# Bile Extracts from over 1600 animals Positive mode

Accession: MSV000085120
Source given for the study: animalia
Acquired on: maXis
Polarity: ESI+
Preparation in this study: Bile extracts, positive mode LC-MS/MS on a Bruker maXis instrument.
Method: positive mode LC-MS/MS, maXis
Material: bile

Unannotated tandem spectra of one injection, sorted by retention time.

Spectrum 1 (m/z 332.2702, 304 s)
strong (>30%): 209.1901 126.0234
medium (5-30%): 315.2588 314.2498 314.2145 232.2091 191.1775 185.1206 183.1142 147.1151 126.0051 121.0982 121.0703 111.1186 107.9985 107.0485 106.0715 105.0712

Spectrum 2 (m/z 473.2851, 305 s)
strong (>30%): 473.2866
medium (5-30%): 414.2971 382.3199 219.1385 191.1429 184.0736 104.1098
weak (<5%): 471.3177 415.2939 400.3287 399.3230 381.3184 381.2937 295.2296 227.1801 220.1469 163.1511 107.0809

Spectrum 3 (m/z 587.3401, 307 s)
strong (>30%): 411.3082 184.0744
medium (5-30%): 587.3462 566.3208 555.3916 554.3951 413.3157 412.3040 379.2921 321.2633 185.0830 104.1097
weak (<5%): 536.3940 411.2207 349.2756 267.1646 173.0963 125.0008

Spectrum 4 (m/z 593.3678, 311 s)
strong (>30%): 382.3141 381.3170 363.3022 184.0754 157.1020 145.1061 141.0196 131.0883
medium (5-30%): 557.3337 399.3238 263.2414 225.1660 199.1498 155.0882 143.0831 121.1043 105.0714 104.1086

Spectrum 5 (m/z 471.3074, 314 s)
strong (>30%): 471.3084
medium (5-30%): 469.2400 414.2986 318.1877 197.1367 184.0699 142.0270 137.0944 133.1024 104.1136
weak (<5%): 397.3020 387.2182 305.1247 253.1214 219.1358 176.0864 148.0065 141.0095

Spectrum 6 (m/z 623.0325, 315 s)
strong (>30%): 623.0341 558.0135 540.0052 477.9878
medium (5-30%): 541.0012 475.9962 457.9829 455.9831 415.9743 413.9741 393.9692 351.9623 331.9541 329.9632 290.9295 289.9459 184.0727
weak (<5%): 478.9842

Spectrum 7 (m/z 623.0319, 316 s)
strong (>30%): 623.0323 558.0172 540.0045 477.9880
medium (5-30%): 559.0206 541.0016 475.9981 455.9897 415.9686 413.9812 395.9733 393.9650 373.9693 351.9603 333.9532 331.9517 289.9382 184.0751

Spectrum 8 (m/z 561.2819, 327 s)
strong (>30%): 561.2841 142.9397
medium (5-30%): 184.0737 160.9517
weak (<5%): 146.9881 144.9357 104.1116

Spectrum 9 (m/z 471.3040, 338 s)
strong (>30%): 471.3067
medium (5-30%): 453.2944
weak (<5%): 469.2829 468.3338 455.2852 454.3014 454.2303 451.2909 397.2990 396.2890 395.2982 362.3203 332.1857 225.1673 197.1421 184.0683 148.0078 124.9958

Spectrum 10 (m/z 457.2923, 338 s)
strong (>30%): 457.2912
medium (5-30%): 184.0740
weak (<5%): 455.3114 455.2627 364.1780 321.2430 314.2593 313.2748 293.2206 245.1051 197.1291 185.0917 184.0419 136.0601 124.9993 117.0792 114.0615 104.0985

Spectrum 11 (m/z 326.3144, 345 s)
strong (>30%): 326.3156 308.3025
medium (5-30%): 310.3140 309.3116 279.2778 233.0383 226.2564
weak (<5%): 309.2744 282.2851 280.2941 228.0869 227.2555 203.1844 181.0647 143.0841 137.0663 113.0623 105.0750

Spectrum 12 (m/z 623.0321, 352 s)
strong (>30%): 623.0297 540.0053 477.9888
medium (5-30%): 558.0191 541.0080 478.9791 475.9899 455.9873 415.9708 413.9730 393.9720 361.2726 353.9585 351.9596 331.9516 290.9300 289.9422 184.0728

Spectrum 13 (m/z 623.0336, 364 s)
strong (>30%): 623.0319 540.0052 477.9883
medium (5-30%): 558.0135 541.0110 540.9813 475.9885 457.9838 455.9879 415.9724 413.9682 393.9696 373.9626 351.9624 333.9502 331.9496 289.9470 184.0740

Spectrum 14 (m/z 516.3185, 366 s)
strong (>30%): 184.0744 104.1084
medium (5-30%): 516.3246 462.2692 337.2561 319.2404 185.0768 125.0023
weak (<5%): 213.1627 201.1642 199.1503

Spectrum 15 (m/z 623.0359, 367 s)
strong (>30%): 623.0363 558.0156 540.0051 477.9907
medium (5-30%): 541.0132 478.9689 475.9969 457.9763 455.9900 415.9741 413.9774 393.9732 351.9604 331.9597 291.9423 289.9431 287.9508 184.0749

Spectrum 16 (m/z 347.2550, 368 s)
strong (>30%): 179.1436
medium (5-30%): 345.3290 331.2768 330.0990 326.2549 302.2531 293.2136 236.2422 184.0729 175.0306 165.1172 139.0707 135.0812 123.0829 122.0619 109.0666 107.0891 107.0491

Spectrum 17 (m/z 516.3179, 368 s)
strong (>30%): 184.0747 114.0680 104.1081
medium (5-30%): 516.3202 463.2640 462.2630 337.2534 319.2325 295.2349 240.0951 227.1856 227.1325 213.1589 199.1504 185.1334 147.1223 126.0229 124.9967

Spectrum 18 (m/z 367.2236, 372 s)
strong (>30%): 309.2793
medium (5-30%): 365.2615 347.2645 335.3261 334.3229 310.2760
weak (<5%): 309.2178 305.2896 184.0668

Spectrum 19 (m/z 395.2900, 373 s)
strong (>30%): 376.3344 362.3167 130.0624
medium (5-30%): 395.2867 377.3328 363.3179 352.3324 253.1898 252.1885 237.1675 225.1656 185.0803 184.0744 184.0430 157.1025 156.0276 121.0981 114.0668

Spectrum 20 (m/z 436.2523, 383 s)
strong (>30%): 389.3051 388.3052 184.0747
medium (5-30%): 434.3132 406.3401 390.3116 311.2379 201.1402 185.1313 173.1337 164.0591 159.1188 152.0447 145.0995 137.0483 131.0905 129.0737 126.0216

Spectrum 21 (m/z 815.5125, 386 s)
strong (>30%): 815.5147
medium (5-30%): 184.0740
weak (<5%): 546.3431 487.2735 408.1888 395.2475 386.2536 314.2568 292.2225 291.2336 273.2248 248.2135 247.2104 247.1818 185.0809 178.1231 133.0817 104.1102

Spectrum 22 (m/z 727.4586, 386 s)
strong (>30%): 727.4600
weak (<5%): 291.2260 247.2112 184.0743 146.9769 133.0847 126.0218

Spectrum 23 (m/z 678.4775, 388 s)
strong (>30%): 291.2323 247.2067 184.0733 133.0867
medium (5-30%): 678.4807 661.4403 501.3567 335.2585 292.2328 273.2158 248.2083 221.1383 209.1181 177.1139 165.0922 163.1108 147.0834 121.0665

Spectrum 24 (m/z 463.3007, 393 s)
strong (>30%): 463.3011 294.3144
medium (5-30%): 392.2900 312.3254
weak (<5%): 448.3174 184.0725 155.0121

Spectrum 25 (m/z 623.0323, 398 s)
strong (>30%): 623.0347 558.0131 540.0055 477.9919
medium (5-30%): 540.9987 475.9944 455.9854 415.9670 413.9811 393.9728 351.9611 331.9549 291.9366 290.9274 289.9443 287.9496 184.0713 125.9913

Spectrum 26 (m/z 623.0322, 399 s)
strong (>30%): 623.0277 558.0193 540.0030 477.9891
medium (5-30%): 541.0109 475.9966 455.9884 415.9726 413.9769 395.9624 393.9683 353.9618 351.9548 349.9686 331.9498 289.9366 283.0216 184.0759

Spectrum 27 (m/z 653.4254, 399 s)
strong (>30%): 653.4233 184.0734
weak (<5%): 552.4053 351.2481 327.2183 325.2669 325.2281 321.2397 307.2688 262.1111 229.1892 229.0883 190.1254 182.0877 173.1095 161.1432

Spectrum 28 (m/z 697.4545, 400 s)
strong (>30%): 697.4484 184.0741
medium (5-30%): 367.2280 351.2505 185.0840
weak (<5%): 694.4033 399.2105 386.3181 369.2236 368.2641 368.2269 367.1837 364.3273 360.2015 353.2594 314.0312 284.1589 247.1394

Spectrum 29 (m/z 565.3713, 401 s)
strong (>30%): 565.3738
medium (5-30%): 184.0726 104.1095
weak (<5%): 507.2472 471.2998 465.2596 390.3418 388.3087 331.1664 239.0943 215.0943 199.0946 182.1191 171.0688 164.0603 161.1363 158.9997 127.0398

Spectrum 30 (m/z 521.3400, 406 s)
strong (>30%): 521.3411 184.0734
medium (5-30%): 487.3747 185.0777 155.0802 125.0025 104.1096
weak (<5%): 364.3225 339.2906 137.0446

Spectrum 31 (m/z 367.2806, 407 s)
strong (>30%): 365.3325 364.3328 336.3428 184.0720
medium (5-30%): 365.2246 337.3388 322.2620 311.2852 309.3398 295.3107 268.1439 217.1403 191.1913 159.1162 140.0692 139.0758 114.0691 95.0699

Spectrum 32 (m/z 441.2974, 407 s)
strong (>30%): 441.2964
medium (5-30%): 408.3472 184.0735
weak (<5%): 341.2519 336.2602 303.2169 268.2938 187.1488 180.0269 170.1122 169.0602 165.0854 149.1174 126.0232 122.1060 104.1137 97.0649

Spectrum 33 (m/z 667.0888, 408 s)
strong (>30%): 622.0303 339.2888 184.0754
medium (5-30%): 664.4824 623.0347 622.9904 621.9452 539.9923 477.9828 393.9686 368.2686 367.2773 351.2566 340.3031 339.2592 339.2397 211.0372 185.0740

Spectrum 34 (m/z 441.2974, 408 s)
strong (>30%): 441.2957
medium (5-30%): 439.4002 184.0733 165.0906 126.0241
weak (<5%): 439.3522 438.3581 410.4256 299.1957 234.0831 189.1279 178.1031 128.0517 117.0644 113.0610 106.0786 98.9916

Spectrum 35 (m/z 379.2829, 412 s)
strong (>30%): 287.2430 287.2108 269.2284 189.1649 185.1330 184.0759 171.1165 161.1365 157.1037 147.1187 145.0967 143.0892 140.0858 139.0679 133.1021 131.0870 107.0833 105.0675

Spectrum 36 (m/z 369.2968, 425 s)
strong (>30%): 369.2967
medium (5-30%): 331.2115 223.0464 149.0099 95.0902
weak (<5%): 336.3492 332.2120 313.2241 296.1957 235.1287 184.0719 167.1233 167.0186 163.0781 135.1140 125.0023 99.0797

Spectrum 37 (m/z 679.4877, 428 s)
strong (>30%): 353.2642 349.2119
medium (5-30%): 367.1916 354.2685 351.2242 350.2162

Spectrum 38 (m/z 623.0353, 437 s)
strong (>30%): 623.0307 540.0071 477.9900
medium (5-30%): 558.0157 541.0095 539.9321 475.9928 457.9838 455.9915 415.9696 413.9804 393.9692 351.9602 331.9496 289.9431 245.9334 204.9778 184.0804

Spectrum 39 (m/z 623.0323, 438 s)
strong (>30%): 623.0333 558.0140 540.0057 477.9866
medium (5-30%): 541.0089 475.9928 457.9832 455.9897 415.9809 413.9831 393.9729 391.9722 353.9506 351.9597 331.9570 290.9304 204.9782 184.0744

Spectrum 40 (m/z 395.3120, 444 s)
strong (>30%): 395.3095
medium (5-30%): 184.0758
weak (<5%): 393.3109 219.0347 217.1270 209.1527 143.0935 128.0178 126.0240 124.9913 98.9881

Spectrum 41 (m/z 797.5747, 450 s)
strong (>30%): 614.5093 184.0751
medium (5-30%): 797.5851 795.5740 739.4932 738.4885 616.5232 615.5089 613.4986 612.4888 611.4883 185.0775 114.0683
weak (<5%): 795.5370 794.5734 614.3948 611.4302 290.2444

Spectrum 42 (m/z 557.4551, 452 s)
strong (>30%): 301.2109
medium (5-30%): 475.3452 302.2110 302.1429 301.1670 184.0735 170.1304 137.0664
weak (<5%): 342.0852 303.2195 301.1265 199.0283 104.1118

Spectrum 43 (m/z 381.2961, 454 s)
strong (>30%): 381.3005
medium (5-30%): 379.3073 379.2685 378.2179 334.3008 199.1552 187.0112 184.0741 183.0330 182.9839 168.9816 149.1026 119.0853 115.0574
weak (<5%): 215.1953 184.9611 176.9699

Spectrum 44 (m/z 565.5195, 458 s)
strong (>30%): 284.2958 184.0728
medium (5-30%): 563.1284 563.0891 529.4968 359.2561 285.3045 265.2463 247.2433 247.2069 184.0368 177.1613 139.1102 135.1160 123.1185 121.1029 111.1158 95.0876

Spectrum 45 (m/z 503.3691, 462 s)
strong (>30%): 503.3676
medium (5-30%): 501.3598 500.4161 486.3720 486.3007 485.3701 485.3264 472.4153 445.2504 418.3646 303.1584 184.0794 177.0477 153.0897
weak (<5%): 215.1798 176.1248 125.0444 109.1055

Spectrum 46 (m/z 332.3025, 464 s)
strong (>30%): 332.3050
medium (5-30%): 136.0875 122.0721
weak (<5%): 290.2564 277.2441 276.2500 234.2062 206.1663 179.1394 164.1179 150.1101 137.0961 137.0709 124.0874 123.0794 122.0312 109.0659 107.0761

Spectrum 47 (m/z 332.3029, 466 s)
strong (>30%): 332.3043
medium (5-30%): 136.0894 122.0699
weak (<5%): 330.3281 192.1368 178.1330 166.1229 164.1226 125.0929 123.0798 122.1089

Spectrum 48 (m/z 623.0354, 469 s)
strong (>30%): 623.0324 558.0162 540.0072 477.9910 393.9685
medium (5-30%): 541.0059 478.9837 475.9821 455.9893 416.9601 415.9696 413.9800 373.9674 351.9589 333.9479 331.9588 331.9434 289.9506

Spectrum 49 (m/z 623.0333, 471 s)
strong (>30%): 623.0333 558.0113 540.0021 477.9948
medium (5-30%): 558.9855 540.9928 478.9931 475.9907 457.9796 455.9897 415.9691 413.9790 395.9713 393.9686 351.9509 331.9510 289.9340 184.0748

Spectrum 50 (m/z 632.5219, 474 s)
strong (>30%): 632.5198
medium (5-30%): 184.0746
weak (<5%): 630.5133 630.3967 629.5444 614.5076 541.3394 539.4064 492.4551 329.2563 234.2327 207.0605 185.0756 177.0920 163.1182

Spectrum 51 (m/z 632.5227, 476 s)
strong (>30%): 632.5203
medium (5-30%): 630.5140 184.0753
weak (<5%): 630.5876 630.4340 629.3288 614.5104 546.4533 543.3062 309.2490 241.1948 185.0871 173.1022 109.1052

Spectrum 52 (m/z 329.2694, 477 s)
strong (>30%): 264.2692 184.0741
medium (5-30%): 327.0854 286.2883 265.2724 228.2343 222.1327 135.1021 125.0057
weak (<5%): 327.2293 286.2507 231.1421 203.1456

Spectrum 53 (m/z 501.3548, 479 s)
strong (>30%): 501.3577 499.3428
medium (5-30%): 499.5004 499.2344 499.1792 498.4834 498.3454 276.1224 184.1168 184.0716 149.0431 110.0491
weak (<5%): 485.2520 445.2721 399.3036 273.1686 245.1126 107.0708

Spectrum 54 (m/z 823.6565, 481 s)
strong (>30%): 424.3256 423.3217 184.0749
medium (5-30%): 464.3549 442.3348 441.3310
weak (<5%): 642.5342 441.2688

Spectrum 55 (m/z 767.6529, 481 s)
strong (>30%): 367.3181
medium (5-30%): 765.4756 697.5060 639.4573 638.4575 591.5070 514.4587 368.3175 367.2533 329.2454 184.0726 146.9819
weak (<5%): 765.5416 591.4633

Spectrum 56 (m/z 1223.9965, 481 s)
strong (>30%): 441.3315 424.3289 423.3188
medium (5-30%): 824.6647 464.3425 442.3277 425.3277 423.2577 423.2041 184.0732
weak (<5%): 823.6746 697.5419 443.3014

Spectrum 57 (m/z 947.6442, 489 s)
strong (>30%): 879.6552 697.5945 696.5895 184.0764
medium (5-30%): 881.6652 880.6577 821.5483 820.5862 775.5342 698.5999 697.5073 696.4408 694.5493 465.2150 336.9209 329.2347 226.9459 186.0788

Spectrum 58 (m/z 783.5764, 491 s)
strong (>30%): 413.2639 393.2948 184.0734
medium (5-30%): 414.2695 394.2979 185.0782
weak (<5%): 415.2812 281.1685

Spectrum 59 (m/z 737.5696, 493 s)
strong (>30%): 413.2630 301.1445 184.0748
medium (5-30%): 735.5455 676.4619 553.4842 552.4736 552.4169 415.2465 414.2705 409.3143 353.2299 347.2857 270.9943 200.9536 174.9638 146.9820 135.0070

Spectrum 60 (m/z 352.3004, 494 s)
strong (>30%): 352.2997
medium (5-30%): 156.0807 143.0703
weak (<5%): 249.1208 199.1409 198.1343 184.0768 170.1003 144.0786 142.0618

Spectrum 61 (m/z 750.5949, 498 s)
strong (>30%): 414.2694 413.2628 184.0725
medium (5-30%): 415.2599 413.2040 353.2157 301.1419 226.9482 216.9294 211.1474 200.9514
weak (<5%): 748.5056 414.1320 360.3328 332.8893 312.1660 185.0683

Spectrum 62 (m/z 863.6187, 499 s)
strong (>30%): 520.5065 264.2682 184.0743
medium (5-30%): 682.5661 521.5117 502.5025 282.2807 265.2698 252.2744
weak (<5%): 844.6102 683.5816 503.5045 490.4973 283.2877 186.0817 185.0785

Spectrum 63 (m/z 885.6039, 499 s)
strong (>30%): 885.6138 184.0755
medium (5-30%): 883.7415 883.6486 882.6759 881.6883 698.5980 697.5773 633.5161 329.2390 270.9786 243.2294 226.9383 206.0433 200.9511
weak (<5%): 479.2647 216.9150 137.0947

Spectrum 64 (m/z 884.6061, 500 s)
strong (>30%): 884.6069 184.0737
medium (5-30%): 698.5994 697.5878
weak (<5%): 882.7231 882.5863 881.7402 881.6484 881.5154 880.6365 365.0840 355.2336 270.9789 226.9457 216.9286 200.9506 195.0049 169.0967

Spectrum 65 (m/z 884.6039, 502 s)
strong (>30%): 884.6061 184.0743
medium (5-30%): 882.6968 881.6707 880.6652 698.5969 698.5295 697.5939 270.9767 226.9524 185.0754
weak (<5%): 881.6147 881.5274 699.6094 549.3439 206.0548 200.9461 196.0802

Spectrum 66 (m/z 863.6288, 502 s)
strong (>30%): 264.2693 184.0730
medium (5-30%): 682.5657 521.5134 520.5040 502.5010 282.2770 265.2705 265.2431 252.2677 185.0774
weak (<5%): 503.5020 283.2815

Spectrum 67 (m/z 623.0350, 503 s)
strong (>30%): 623.0314 540.0037
medium (5-30%): 558.0240 541.0152 477.9949 475.9986 457.9725 455.9884 415.9629 413.9797 393.9740 391.9722 351.9588 331.9556 289.9430 254.1811 248.9763 216.9243

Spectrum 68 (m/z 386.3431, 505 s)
strong (>30%): 364.3333 114.0668
medium (5-30%): 384.3134 370.3330 367.3129 366.3337 365.3393 365.2718 252.8788 250.1898 236.1639 184.8879 114.0190
weak (<5%): 378.3413 364.2186 177.1183 109.1084 109.0652

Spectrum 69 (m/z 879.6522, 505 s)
strong (>30%): 697.5928 696.5867 184.0766
medium (5-30%): 877.6558 876.6801 821.5739 820.6036 819.5793 818.5721 698.5937 695.5708 694.5691 472.9123 336.9295 270.9919 200.9538
weak (<5%): 697.4536 146.9828

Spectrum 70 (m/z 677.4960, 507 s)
strong (>30%): 677.4932 184.0742
medium (5-30%): 200.9531 185.0769
weak (<5%): 336.9409

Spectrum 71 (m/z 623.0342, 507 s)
strong (>30%): 623.0314 558.0216 540.0072
medium (5-30%): 541.0137 478.9964 477.9887 477.9649 475.9885 457.9611 455.9765 415.9623 413.9685 395.9452 393.9729 331.9499 290.9277 289.9406 125.9967

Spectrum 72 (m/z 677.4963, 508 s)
strong (>30%): 677.4957 184.0741
medium (5-30%): 200.9530 185.0743 125.0024
weak (<5%): 644.5447

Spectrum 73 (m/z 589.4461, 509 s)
strong (>30%): 589.4418
medium (5-30%): 383.2899
weak (<5%): 587.5935 587.5399 587.5143 587.4436 586.5558 586.4448 556.5190 463.2966 252.8625 200.9556 191.1458 184.8964 171.0634 159.0238 105.0335 95.0926

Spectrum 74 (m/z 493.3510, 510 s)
strong (>30%): 493.3484 124.0142
medium (5-30%): 491.4312 491.3851 491.3144 490.4396 490.3018 455.3425 453.2964 433.3270 427.2979 392.3203 391.3109 184.8810 184.0729 177.1131 104.1139
weak (<5%): 291.1969
